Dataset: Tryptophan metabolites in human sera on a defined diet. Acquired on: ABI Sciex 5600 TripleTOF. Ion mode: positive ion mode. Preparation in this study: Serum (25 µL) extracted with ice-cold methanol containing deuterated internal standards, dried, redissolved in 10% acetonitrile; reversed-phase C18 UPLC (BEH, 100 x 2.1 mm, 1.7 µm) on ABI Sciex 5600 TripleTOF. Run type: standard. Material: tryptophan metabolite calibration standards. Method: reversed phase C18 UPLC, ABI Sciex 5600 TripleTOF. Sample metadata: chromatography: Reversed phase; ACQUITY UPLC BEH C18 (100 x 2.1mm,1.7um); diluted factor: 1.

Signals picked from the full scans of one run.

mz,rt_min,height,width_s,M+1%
260.917,0.62,1.2e2,28,-
148.111,0.62,8.7e1,57,-
227.166,0.62,6.3e1,18,-
95.058,0.62,5.4e1,18,-
219.923,0.65,2.4e2,21,-
125.997,0.65,2.3e2,14,-
162.991,0.65,2.0e2,14,-
149.968,0.65,1.8e2,18,-
105.969,0.65,1.5e2,21,-
84.004,0.65,1.4e2,37,-
115.016,0.65,1.3e2,23,-
79.005,0.65,7.6e1,57,-
139.089,0.65,6.8e1,14,-
70.070,0.65,5.7e1,18,-
99.090,0.65,4.3e1,37,-
128.079,0.73,1.9e2,46,-
101.068,0.73,8.7e1,25,-
143.951,0.73,7.9e1,18,-
138.992,0.73,7.5e1,18,-
119.098,0.73,7.1e1,37,-
213.948,0.77,2.4e2,14,-
104.018,0.77,2.4e2,18,-
160.978,0.77,2.3e2,11,-
465.507,0.77,2.1e2,25,-
145.063,0.77,2.1e2,30,-
273.922,0.77,2.1e2,18,-
148.950,0.77,2.1e2,23,-
187.081,0.77,2.1e2,37,-
153.071,0.77,1.8e2,16,-
178.143,0.77,1.8e2,9,-
144.079,0.77,1.8e2,16,-
179.092,0.77,1.7e2,18,-
102.022,0.77,1.6e2,14,-
193.145,0.77,1.6e2,16,-
93.078,0.77,1.6e2,16,-
172.011,0.77,1.6e2,32,-
158.171,0.77,1.6e2,53,-
155.124,0.77,1.6e2,14,-
373.148,0.77,1.6e2,21,-
144.975,0.77,1.5e2,18,-
169.214,0.77,1.5e2,25,-
90.514,0.77,1.5e2,23,-
124.051,0.77,1.5e2,16,-
153.106,0.77,1.4e2,25,-
122.093,0.77,1.3e2,18,-
179.126,0.77,1.3e2,46,-
279.196,0.77,1.3e2,16,-
385.356,0.77,1.2e2,18,-
327.118,0.77,1.2e2,37,-
185.113,0.77,1.2e2,28,-
143.095,0.77,1.1e2,30,-
109.075,0.77,1.0e2,21,-
143.004,0.77,1.0e2,18,-
104.960,0.77,1.0e2,21,-
122.074,0.77,1.0e2,16,-
137.111,0.77,9.5e1,7,-
174.001,0.77,9.5e1,23,-
210.959,0.77,9.1e1,25,-
133.979,0.77,8.4e1,23,-
129.967,0.77,8.2e1,9,-
173.978,0.77,8.2e1,23,-
230.127,0.77,8.2e1,30,-
229.244,0.77,8.2e1,23,-
127.124,0.77,8.1e1,21,-
172.879,0.77,7.7e1,16,-
146.971,0.77,7.6e1,28,-
88.084,0.77,7.6e1,16,-
109.038,0.77,7.5e1,9,-
255.262,0.77,7.1e1,28,-
150.043,0.77,6.6e1,32,-
91.513,0.77,6.0e1,30,-
105.944,0.77,6.0e1,14,-
185.005,0.81,1.2e2,34,-
368.351,0.81,6.9e1,30,-
165.080,0.81,6.5e1,18,-
128.120,0.85,1.5e2,21,-
135.130,0.85,1.2e2,23,-
201.908,0.85,1.1e2,21,-
235.233,0.85,1.0e2,53,-
270.311,0.85,9.3e1,28,-
189.979,0.85,7.8e1,16,-
156.082,0.85,7.7e1,14,-
185.944,0.85,7.5e1,21,-
108.090,0.85,5.3e1,21,-
242.918,0.88,1.1e2,16,-
207.057,0.88,8.1e1,11,-
55.009,0.96,2.3e2,32,-
218.953,0.96,2.3e2,14,-
197.931,0.96,1.6e2,18,-
169.114,0.96,1.0e2,23,-
302.049,0.96,1.0e2,21,-
53.942,0.96,5.7e1,11,-
85.002,0.96,5.5e1,11,-
115.097,1.00,1.3e2,39,-
142.101,1.08,9.0e1,55,-
143.949,1.08,7.9e1,9,-
70.996,1.08,6.4e1,14,-
68.999,1.08,5.2e1,16,-
207.198,1.11,8.0e1,16,-
125.108,1.11,5.0e1,9,-
148.991,1.23,1.7e2,16,-
77.045,1.23,7.9e1,28,-
157.112,1.23,7.8e1,21,-
84.051,1.27,2.4e2,23,-
185.111,1.27,2.0e2,23,-
167.123,1.27,1.9e2,30,-
113.118,1.27,1.8e2,69,-
253.211,1.27,1.8e2,25,-
101.068,1.27,1.5e2,23,-
123.129,1.27,1.3e2,18,-
181.113,1.27,1.2e2,23,-
76.045,1.27,1.1e2,25,-
178.141,1.31,6.8e1,28,-
73.070,1.42,5.6e1,28,-
57.937,1.42,5.5e1,30,-
275.925,1.46,1.7e2,18,-
210.960,1.46,1.6e2,18,-
113.070,1.46,8.4e1,23,-
148.054,1.46,7.2e1,25,-
213.915,1.46,5.8e1,16,-
69.049,1.50,2.3e2,55,-
172.114,1.50,9.1e1,37,-
237.966,1.50,7.3e1,18,-
183.951,1.50,5.9e1,14,-
215.996,1.54,1.7e2,53,-
84.952,1.54,1.3e2,48,-
124.051,1.54,1.2e2,60,-
197.986,1.54,7.6e1,11,-
168.121,1.54,7.1e1,14,-
159.061,1.54,6.9e1,18,-
302.048,1.54,4.7e1,16,-
140.083,1.57,9.0e1,28,-
82.020,1.57,7.8e1,21,-
79.005,1.57,7.0e1,18,-
53.942,1.57,5.5e1,25,-
163.129,1.61,2.1e2,14,-
235.234,1.61,1.4e2,32,-
105.965,1.61,1.3e2,37,-
144.080,1.61,1.1e2,62,-
116.081,1.61,1.1e2,67,-
132.016,1.61,6.1e1,9,-
150.040,1.61,3.9e1,16,-
68.998,1.65,1.0e2,51,-
71.054,1.65,8.0e1,51,-
75.050,1.65,7.8e1,53,-
207.197,1.65,6.5e1,23,-
169.214,1.69,2.4e2,11,-
103.969,1.69,2.3e2,37,-
143.048,1.69,2.3e2,69,-
139.977,1.69,2.3e2,55,-
191.127,1.69,2.2e2,11,-
165.081,1.69,2.2e2,9,-
217.181,1.69,2.1e2,11,-
134.084,1.69,2.1e2,9,-
239.265,1.69,2.0e2,41,-
123.127,1.69,2.0e2,11,-
141.997,1.69,2.0e2,44,-
196.936,1.69,1.9e2,14,-
156.118,1.69,1.8e2,41,-
223.090,1.69,1.8e2,55,-
83.055,1.69,1.8e2,9,-
96.052,1.69,1.8e2,23,-
207.051,1.69,1.8e2,14,-
150.946,1.69,1.7e2,18,-
155.019,1.69,1.7e2,32,-
143.004,1.69,1.7e2,67,-
131.131,1.69,1.7e2,23,-
145.063,1.69,1.7e2,39,-
327.119,1.69,1.7e2,57,-
140.975,1.69,1.6e2,9,-
225.938,1.69,1.5e2,12,-
119.098,1.69,1.5e2,34,-
183.092,1.69,1.4e2,28,-
166.105,1.69,1.4e2,23,-
226.288,1.69,1.4e2,46,-
137.977,1.69,1.3e2,21,-
135.094,1.69,1.3e2,9,-
158.170,1.69,1.3e2,62,-
153.107,1.69,1.1e2,37,-
105.043,1.69,9.4e1,37,-
129.968,1.69,9.3e1,14,-
81.944,1.69,9.2e1,51,-
226.985,1.69,9.2e1,23,-
297.120,1.69,8.8e1,30,-
130.019,1.69,8.7e1,21,-
117.066,1.69,7.7e1,25,-
102.064,1.69,7.7e1,18,-
175.132,1.69,7.4e1,14,-
84.088,1.69,6.5e1,18,-
104.960,1.69,6.2e1,28,-
259.922,1.77,1.5e2,23,-
355.153,1.77,1.4e2,37,-
158.098,1.77,1.4e2,62,-
192.970,1.77,1.2e2,11,-
141.108,1.77,7.9e1,9,-
260.920,1.80,1.4e2,39,-
200.096,1.80,1.2e2,37,-
238.965,1.80,1.1e2,18,-
172.880,1.80,7.1e1,30,-
181.001,1.84,2.1e2,34,-
